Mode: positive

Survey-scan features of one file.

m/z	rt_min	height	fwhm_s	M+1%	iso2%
739.398	7.58	3.8e3	4	-	-
713.445	7.58	3.8e3	17	-	-
669.417	7.59	1.9e4	4	36	9
766.569	7.59	1.9e4	3	32	-
118.065	7.59	1.7e4	3	-	-
687.389	7.59	1.6e4	3	37	41
807.569	7.59	1.6e4	3	-	-
723.496	7.59	1.1e4	3	-	-
744.577	7.59	1.0e4	6	-	-
627.533	7.59	1.0e4	31	39	27
779.537	7.59	8.3e3	3	-	-
603.534	7.59	8.0e3	21	37	-
703.842	7.59	7.9e3	2	-	-
876.566	7.59	7.0e3	3	41	-
217.158	7.59	6.6e3	2	-	-
753.527	7.59	6.4e3	2	-	-
793.548	7.59	6.4e3	3	-	-
772.615	7.59	6.3e3	46	-	-
792.581	7.59	6.2e3	3	-	-
577.519	7.59	6.2e3	18	40	-
407.254	7.59	6.0e3	4	25	-
203.180	7.59	5.8e3	3	-	-
223.170	7.59	5.0e3	3	-	-
249.185	7.59	4.9e3	3	-	-
755.371	7.59	4.7e3	3	-	-
358.166	7.59	4.7e3	4	-	-
115.054	7.59	4.6e3	3	-	-
740.552	7.59	4.4e3	2	-	-
131.084	7.59	4.1e3	3	-	-
209.154	7.59	3.9e3	3	-	-
177.163	7.59	3.9e3	3	-	-
795.603	7.59	3.9e3	5	-	-
135.117	7.59	3.7e3	3	-	-
499.371	7.59	3.5e3	3	58	-
712.452	7.59	3.5e3	2	-	-
189.126	7.59	3.3e3	3	-	-
175.147	7.59	2.8e3	2	-	-
744.586	7.59	1.1e4	5	-	-
207.137	7.59	1.0e4	3	-	-
666.478	7.59	9.4e3	4	32	-
605.550	7.59	9.1e3	35	36	-
365.162	7.59	7.4e3	4	-	-
359.166	7.59	6.2e3	3	-	-
725.830	7.59	6.2e3	2	-	-
447.249	7.59	5.9e3	8	18	-
675.433	7.59	5.6e3	3	41	-
417.199	7.59	5.5e3	4	24	-
245.227	7.59	5.5e3	3	-	-
128.061	7.59	5.3e3	3	-	-
816.584	7.59	5.2e3	3	31	-
836.609	7.59	4.4e3	14	40	-
848.541	7.59	4.2e3	3	30	-
835.598	7.59	4.1e3	4	-	-
700.519	7.59	4.0e3	7	-	-
830.564	7.59	4.0e3	3	-	-
763.607	7.59	3.9e3	44	-	-
813.684	7.59	3.6e3	5	-	-
191.179	7.59	3.4e3	3	-	-
346.273	7.59	3.2e3	3	-	-
653.436	7.59	3.1e3	3	-	-
167.106	7.59	2.9e3	3	-	-
343.788	7.60	5.3e3	41	-	-
502.324	7.60	4.8e3	2	27	-
510.448	7.60	2.9e3	3	-	-
429.155	7.61	3.5e3	6	-	-
477.358	7.62	5.0e3	3	52	-
313.273	7.62	2.8e3	4	-	-
425.287	7.62	9.6e3	3	18	-
740.483	7.62	3.5e3	3	-	-
133.063	7.62	3.5e3	97	-	-
142.984	7.62	3.0e3	7	-	-
578.420	7.63	3.7e3	3	-	-
892.654	7.63	4.8e3	3	34	-
455.345	7.64	4.3e3	3	48	-
633.518	7.64	3.0e3	4	41	-
313.254	7.66	6.9e3	3	24	-
229.142	7.66	4.5e3	3	-	-
369.209	7.66	2.1e4	3	18	-
848.627	7.66	8.2e3	3	39	-
437.196	7.66	5.9e3	5	24	-
229.139	7.66	4.4e3	4	-	-
353.234	7.66	4.0e3	2	-	-
534.391	7.66	3.7e3	14	34	-
375.225	7.67	1.7e4	3	17	-
182.962	7.68	4.1e3	60	-	-
343.286	7.69	1.1e4	17	-	-
494.317	7.69	6.1e3	28	21	-
344.242	7.69	5.9e3	3	34	-
335.163	7.69	3.6e3	3	-	-
319.195	7.69	2.0e4	3	17	-
281.247	7.69	1.3e4	3	-	-
876.563	7.69	6.3e3	3	47	-
360.220	7.69	5.7e3	3	-	-
538.343	7.69	5.5e3	29	-	-
742.535	7.69	5.5e3	28	-	-
793.548	7.69	5.1e3	3	-	-
639.390	7.69	4.4e3	3	37	-
393.202	7.69	3.9e3	3	-	-
848.541	7.69	3.8e3	2	-	-
341.161	7.69	3.7e3	3	-	-
725.830	7.69	3.3e3	2	-	-
740.552	7.69	3.3e3	2	-	-
700.498	7.69	3.2e3	2	41	-
878.577	7.69	2.9e3	3	41	-
325.212	7.70	1.2e4	3	15	-
770.593	7.70	4.9e3	4	-	-
393.196	7.70	3.5e3	3	-	-
707.376	7.70	3.3e3	3	-	-
765.535	7.71	8.5e3	3	-	-
546.487	7.72	4.8e3	7	35	-
721.503	7.73	9.5e3	3	71	-
313.272	7.74	1.4e4	3	17	-
485.359	7.74	6.3e3	3	32	-
744.580	7.74	7.6e3	5	-	-
383.278	7.74	4.0e3	61	-	-
678.492	7.75	5.4e3	5	-	-
280.098	7.75	3.3e3	12	-	-
677.480	7.76	1.1e4	3	-	-
603.534	7.76	5.2e3	18	-	-
770.611	7.76	3.4e3	3	-	-
229.142	7.77	4.9e3	3	-	-
633.453	7.78	1.3e4	3	34	14
217.107	7.78	6.0e3	3	-	-
69.994	7.78	3.0e3	23	-	-
665.465	7.79	6.9e3	68	-	-
510.354	7.79	1.5e4	3	21	-
516.384	7.79	3.7e3	6	34	-
511.355	7.79	3.5e3	3	-	-
515.358	7.79	2.8e3	36	-	-
236.073	7.80	3.6e3	8	-	-
104.107	7.80	3.6e3	27	-	-
471.333	7.80	3.5e3	54	-	-
589.427	7.81	1.6e4	3	29	13
552.402	7.81	1.0e4	3	30	-
574.382	7.81	6.0e3	3	30	-
427.304	7.81	5.4e3	57	-	-
332.263	7.81	3.6e3	2	-	-
331.262	7.82	1.8e4	3	17	-
375.226	7.82	1.4e4	3	20	-
387.182	7.82	6.8e3	3	22	38
369.209	7.82	3.4e3	3	-	-
337.105	7.82	3.0e3	32	-	-
516.390	7.82	2.9e3	3	-	-
545.401	7.83	2.2e4	3	27	9
339.288	7.83	1.3e4	3	22	-
413.267	7.83	8.5e3	17	26	-
357.299	7.83	6.6e3	3	-	-
265.253	7.83	5.3e3	3	-	-
523.417	7.83	3.8e3	3	-	-
558.352	7.83	1.0e4	3	-	-
165.990	7.83	8.5e3	64	-	-
379.282	7.83	6.3e3	3	18	-
883.503	7.83	2.8e3	8	37	-
100.957	7.84	4.9e3	24	-	-
559.364	7.84	3.3e3	3	-	-
678.499	7.84	3.2e3	3	-	-
578.416	7.84	8.0e3	5	-	-
524.447	7.84	3.1e3	3	-	-
713.444	7.84	3.0e3	8	-	-
479.392	7.85	7.1e3	3	-	-
363.182	7.85	1.6e4	3	21	35
351.228	7.85	5.2e3	2	19	-
345.211	7.85	3.8e3	3	-	-
600.399	7.85	3.4e3	3	32	-
194.154	7.86	1.4e4	122	-	-
666.483	7.86	5.1e3	4	-	-
770.595	7.86	4.1e3	9	-	-
836.614	7.86	2.9e3	11	-	-
452.395	7.87	2.2e4	3	24	-
435.368	7.87	1.5e4	3	-	-
512.502	7.87	2.2e4	3	28	-
99.513	7.87	1.0e4	29	-	-
480.424	7.87	4.7e3	3	31	-
355.067	7.87	3.8e3	2	30	-
559.132	7.88	1.4e4	2	43	34
436.395	7.88	6.5e3	3	28	-
371.099	7.88	4.7e3	3	39	28
408.367	7.88	3.5e3	3	-	-
539.346	7.88	7.9e3	3	-	-
100.510	7.88	4.1e3	29	-	-
167.986	7.88	3.4e3	22	-	-
369.297	7.89	1.6e4	3	19	-
142.988	7.89	5.2e3	26	-	-
347.318	7.89	4.0e3	3	-	-
445.335	7.89	3.7e3	55	-	-
770.610	7.89	3.1e3	4	-	-
516.383	7.89	2.8e3	2	-	-
140.996	7.90	1.2e4	32	-	-
145.954	7.90	3.8e3	25	-	-
220.023	7.90	2.9e3	15	-	-
98.961	7.91	1.3e4	26	-	-
91.505	7.91	1.1e4	28	-	-
125.084	7.91	9.5e3	20	-	-
433.270	7.91	8.4e3	13	24	-
280.098	7.91	3.5e3	7	-	-
111.021	7.92	4.6e3	32	-	-
495.247	7.92	3.7e3	10	25	-
473.264	7.92	1.3e4	13	20	-
825.480	7.92	2.8e3	35	-	-
835.664	7.93	3.2e3	23	-	-
